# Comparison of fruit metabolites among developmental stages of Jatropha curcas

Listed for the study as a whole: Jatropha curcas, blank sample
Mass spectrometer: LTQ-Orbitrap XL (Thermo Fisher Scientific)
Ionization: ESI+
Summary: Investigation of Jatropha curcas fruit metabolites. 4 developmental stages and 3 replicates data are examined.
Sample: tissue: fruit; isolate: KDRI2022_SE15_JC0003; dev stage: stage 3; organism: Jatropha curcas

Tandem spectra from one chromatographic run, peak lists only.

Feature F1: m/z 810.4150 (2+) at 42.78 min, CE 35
308.2023	4
439.2222	3
456.2050	3
538.2571	3
555.3270	2
666.0463	22
666.9736	5
671.6275	2
679.8328	50
680.6713	45
682.4601	2
722.6475	20
723.6680	4
727.5780	4
728.3944	5
736.3769	100
737.0612	85
737.9777	6
780.3058	3
788.0499	24
789.0683	6
792.8517	6
793.8241	8
801.3757	6
802.0504	14
994.3659	7
995.3703	3
1065.4204	13
1066.4561	6
1067.4114	2
1164.4192	30
1165.4792	17
1166.4685	7
1221.4412	12
1222.4528	9
1223.5431	5

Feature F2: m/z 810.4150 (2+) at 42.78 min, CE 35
308.2416	3
456.2036	3
665.8966	7
666.5346	5
679.8469	26
680.4590	18
681.0651	8
722.6261	12
723.4999	3
728.1211	4
736.6058	100
737.6047	17
788.1082	14
789.0850	4
793.6514	6
801.7841	25
802.5579	6
994.3713	4
995.3486	2
1065.4724	7
1066.4780	4
1164.4790	16
1165.5242	11
1166.4143	4
1221.4104	7
1222.4979	4
1223.6326	3

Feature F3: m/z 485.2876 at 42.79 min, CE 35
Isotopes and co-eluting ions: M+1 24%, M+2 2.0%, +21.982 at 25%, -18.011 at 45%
273.0151	3
285.1694	4
297.0454	5
308.2276	3
313.3616	84
331.2320	11
343.2998	4
365.3132	5
369.2529	2
395.1621	4
429.1730	6
438.8385	3
449.3086	32
463.3875	4
467.0029	100
468.1790	3

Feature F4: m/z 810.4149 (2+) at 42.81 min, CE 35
308.2143	3
456.1411	2
666.0464	12
679.7750	28
680.6198	33
722.4061	8
723.1516	5
727.6857	2
736.5644	100
737.5195	20
788.0931	13
789.0969	3
793.3155	7
794.1502	2
801.7826	16
994.3290	3
995.3753	2
1065.4412	8
1066.4409	4
1164.4993	22
1165.5243	11
1166.4858	3
1221.4839	8
1222.4904	5
1223.4963	2

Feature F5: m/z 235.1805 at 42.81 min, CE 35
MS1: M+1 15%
86.0823	100
87.0643	7

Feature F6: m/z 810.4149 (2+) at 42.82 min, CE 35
308.1680	3
456.2285	3
666.1979	12
680.0836	48
681.0933	8
722.6740	12
723.5281	3
728.0609	3
736.5817	100
737.5370	19
787.8112	8
788.5416	10
793.1331	5
794.0580	4
801.8218	27
802.5657	5
994.4031	4
995.4502	3
1065.4348	7
1066.4764	4
1164.4441	20
1165.4552	14
1166.5293	4
1221.5444	8
1222.5914	5

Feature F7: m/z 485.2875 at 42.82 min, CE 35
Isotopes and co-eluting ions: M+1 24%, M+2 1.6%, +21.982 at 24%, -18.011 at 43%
151.1616	2
163.1965	3
179.1563	5
310.1808	2
313.2899	75
317.3485	5
331.3600	11
391.2210	3
409.4702	5
413.4883	2
425.1727	8
429.0014	7
443.2895	3
445.2082	3
449.2922	32
453.1658	4
467.0198	100

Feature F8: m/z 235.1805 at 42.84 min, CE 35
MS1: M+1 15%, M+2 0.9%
86.0122	100
87.1118	6

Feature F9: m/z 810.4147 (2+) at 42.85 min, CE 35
308.2513	4
439.2385	2
456.2450	4
538.2493	3
555.2368	2
626.2979	2
666.1310	16
667.0207	4
680.0035	71
680.9587	21
722.6266	20
723.6207	5
728.1608	4
736.3712	100
737.1673	92
788.1387	24
789.0228	6
793.1406	7
793.9825	7
795.0214	2
801.9615	48
994.3945	7
995.4883	3
1065.4587	12
1066.4651	9
1067.3873	2
1164.5243	30
1165.5574	18
1166.5222	6
1221.4551	11
1222.6261	7
1223.5267	3
1358.5194	2

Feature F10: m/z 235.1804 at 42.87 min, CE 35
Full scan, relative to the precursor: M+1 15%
86.0578	100
87.1389	6

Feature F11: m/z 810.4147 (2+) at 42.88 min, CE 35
308.3073	4
456.1910	4
626.2315	2
665.8354	13
666.5032	9
667.3546	2
679.8187	41
680.5505	53
681.7712	5
722.6384	20
723.5730	5
727.4024	3
728.4440	5
736.3181	93
737.0245	100
737.9832	6
738.8015	3
779.9451	2
781.1022	2
787.8925	15
788.5107	17
789.2513	5
793.4830	10
794.4736	3
801.3738	6
802.1191	53
994.3140	6
995.2534	4
1065.4996	13
1066.4379	6
1164.4061	30
1165.4773	18
1166.4260	7
1221.4851	12
1222.5913	7
1223.5525	3

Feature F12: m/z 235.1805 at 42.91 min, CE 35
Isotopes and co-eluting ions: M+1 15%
86.0437	100
87.0514	7

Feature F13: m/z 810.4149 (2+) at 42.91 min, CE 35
308.2597	3
456.2607	2
665.8699	7
666.5664	7
680.0701	49
681.1339	11
722.6595	14
723.7242	3
728.0034	4
736.6205	100
737.5802	17
787.8399	10
788.5179	8
793.1901	4
793.9620	5
795.1302	2
801.8345	30
802.4862	7
994.3978	4
1065.4288	7
1066.3472	5
1164.4459	20
1165.4763	11
1166.5686	5
1221.5194	8
1222.5919	5
1223.4458	2
1358.6821	2

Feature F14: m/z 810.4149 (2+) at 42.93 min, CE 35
308.2385	4
421.2828	3
439.2648	3
456.1284	4
538.3059	3
666.0051	18
666.9592	7
671.2391	3
680.0490	88
681.0275	19
722.3040	11
723.0781	15
728.1664	9
736.3532	100
737.0554	96
738.0150	6
780.3795	3
788.1108	26
789.2301	4
792.7531	5
793.6462	11
794.6813	3
801.4210	4
802.0215	17
994.4011	7
995.4114	3
1065.4036	15
1066.4565	7
1067.4408	2
1164.4718	33
1165.5076	20
1166.4585	7
1221.4797	13
1222.5234	9
1223.4651	4
1358.5872	2

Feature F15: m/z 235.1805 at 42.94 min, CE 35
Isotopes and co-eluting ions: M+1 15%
86.0677	100
87.0391	6

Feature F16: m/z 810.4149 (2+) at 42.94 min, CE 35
308.2280	4
421.3365	2
439.1011	3
456.3502	3
555.2636	3
626.3796	3
666.0967	21
667.0066	5
671.2496	2
680.0527	76
681.0524	17
722.6649	21
723.5786	4
727.8204	6
736.3345	100
737.0421	94
737.9541	6
787.9636	21
788.6378	11
793.1483	7
794.1080	7
801.8253	43
802.5522	12
994.3582	9
995.3264	3
1065.4097	12
1066.4875	7
1164.5588	30
1165.5490	19
1166.5022	7
1167.5560	2
1221.4746	12
1222.5781	7
1223.5542	3
1358.5735	2
1359.6075	3

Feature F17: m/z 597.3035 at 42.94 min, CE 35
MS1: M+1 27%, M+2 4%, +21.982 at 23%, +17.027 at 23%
335.0992	5
337.2896	100
561.1979	10
578.6633	6
579.2681	21

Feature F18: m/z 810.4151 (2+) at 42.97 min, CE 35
308.2357	2
456.2719	3
666.0722	12
667.0858	4
680.0903	54
681.0276	11
722.6038	12
723.6328	3
727.6420	3
736.5925	100
737.4344	18
738.0734	7
787.8810	11
788.5198	8
793.1738	5
794.0779	5
801.3757	5
802.0811	27
994.3881	5
995.4136	2
1065.4097	8
1066.4795	5
1164.4779	20
1165.5555	13
1166.4850	5
1221.4844	7
1222.4260	6
1223.4835	2

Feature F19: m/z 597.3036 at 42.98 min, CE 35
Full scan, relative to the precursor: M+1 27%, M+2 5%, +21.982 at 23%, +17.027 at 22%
335.1944	2
337.3296	100
499.2322	2
561.1066	10
579.0350	26

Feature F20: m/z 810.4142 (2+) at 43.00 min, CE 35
308.2285	5
439.2728	3
456.3364	4
538.2976	3
626.3399	3
666.0809	19
667.0577	6
680.0546	81
681.0281	18
722.6501	23
723.6375	5
727.3708	2
728.1492	5
736.3974	100
737.1444	99
787.8458	14
788.5818	16
789.5160	3
793.1570	9
794.0546	6
795.2656	2
801.8093	42
802.5687	11
994.4614	6
995.4448	3
1065.4722	14
1066.4927	7
1067.4833	3
1136.5200	2
1164.5449	31
1165.5608	17
1166.5487	6
1221.4922	13
1222.5277	7
1224.4067	2
1358.5693	2

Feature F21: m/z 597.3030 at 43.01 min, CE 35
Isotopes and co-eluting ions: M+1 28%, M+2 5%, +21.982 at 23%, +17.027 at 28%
335.1111	2
337.3094	100
561.1741	14
579.0833	19

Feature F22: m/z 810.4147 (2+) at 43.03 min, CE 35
308.1651	3
439.2208	3
456.3083	4
538.2755	2
555.3345	2
626.2353	3
666.0512	17
667.0302	5
680.0593	76
681.0153	21
682.1522	2
722.5833	20
723.6813	6
727.4540	2
728.1130	5
736.3387	100
737.0810	91
738.0424	8
788.0517	22
789.0872	6
793.0539	7
793.9804	5
801.7914	36
802.5175	11
994.4099	8
995.4694	4
1065.4707	14
1066.5504	7
1067.4097	2
1164.4939	32
1165.5129	19
1166.5112	6
1221.4475	9
1222.5164	9
1223.4003	2
1358.6251	2

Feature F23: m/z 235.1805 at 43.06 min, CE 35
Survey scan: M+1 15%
86.0754	100
87.1508	6

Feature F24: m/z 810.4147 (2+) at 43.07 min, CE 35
308.2040	4
456.1403	4
538.3203	3
555.1824	3
626.2759	2
665.8017	14
666.5706	13
680.0676	80
681.0272	14
714.0456	2
722.3645	9
723.0696	13
724.1039	2
727.7142	4
736.3477	100
737.0584	82
738.0453	13
788.1033	31
789.0117	10
793.2888	6
794.0522	7
801.7859	44
802.5090	12
994.3553	6
995.3462	3
1065.4330	13
1066.3789	8
1067.4912	3
1164.4429	31
1165.4645	18
1166.4863	6
1167.6223	3
1221.4523	12
1222.5060	8
1223.6102	3
1358.5435	3

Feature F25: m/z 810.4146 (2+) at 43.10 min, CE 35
308.1841	3
456.2097	3
538.4009	2
666.0723	12
667.0378	3
679.8445	29
680.6582	27
722.3500	6
723.1109	8
727.8161	2
736.6245	100
737.5805	18
787.8953	8
788.5696	8
792.8019	2
793.6301	4
794.4103	3
801.9440	28
994.4163	4
1065.4435	9
1066.4696	5
1164.4458	18
1165.5066	11
1166.4648	4
1221.5544	6
1222.5532	4

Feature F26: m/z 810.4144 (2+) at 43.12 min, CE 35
308.2260	2
456.2856	3
665.8342	9
666.5406	10
679.8504	34
680.5439	27
681.4411	4
722.6279	18
723.7391	2
728.1505	3
736.5623	100
737.5220	20
788.0255	19
788.9853	4
792.6998	3
793.4438	5
794.2297	4
801.7892	14
994.3521	5
995.4714	2
1065.4448	10
1066.4415	5
1164.4591	19
1165.4323	14
1166.4988	5
1221.4581	8
1222.5371	5

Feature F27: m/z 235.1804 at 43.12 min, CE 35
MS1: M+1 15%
86.0505	100
87.0659	6

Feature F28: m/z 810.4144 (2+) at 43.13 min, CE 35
308.2033	3
666.0770	12
667.0580	3
679.7745	29
680.5294	30
681.4831	4
722.6815	13
723.6044	3
727.9251	5
736.5517	100
737.5173	22
787.8393	8
788.4802	9
793.6314	5
801.3946	4
802.0512	24
994.4094	4
995.4092	2
1065.3402	7
1066.4838	5
1164.4541	19
1165.5134	12
1166.5042	4
1221.4691	7
1222.5201	5
1223.5110	3

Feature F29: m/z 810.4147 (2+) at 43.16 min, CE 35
456.2415	3
666.1462	14
667.0466	3
679.8130	29
680.5117	28
681.4432	4
722.3530	7
723.0676	9
727.7037	2
728.3432	2
736.6152	100
737.4194	19
738.1132	7
787.8494	10
788.6098	11
793.5164	9
794.6436	3
801.4287	6
802.0300	30
994.4148	5
1065.3953	8
1066.4490	6
1164.4114	19
1165.5186	12
1166.5786	4
1221.4706	7
1222.4464	6

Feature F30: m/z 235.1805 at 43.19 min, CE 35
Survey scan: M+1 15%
86.0828	100
87.0643	5
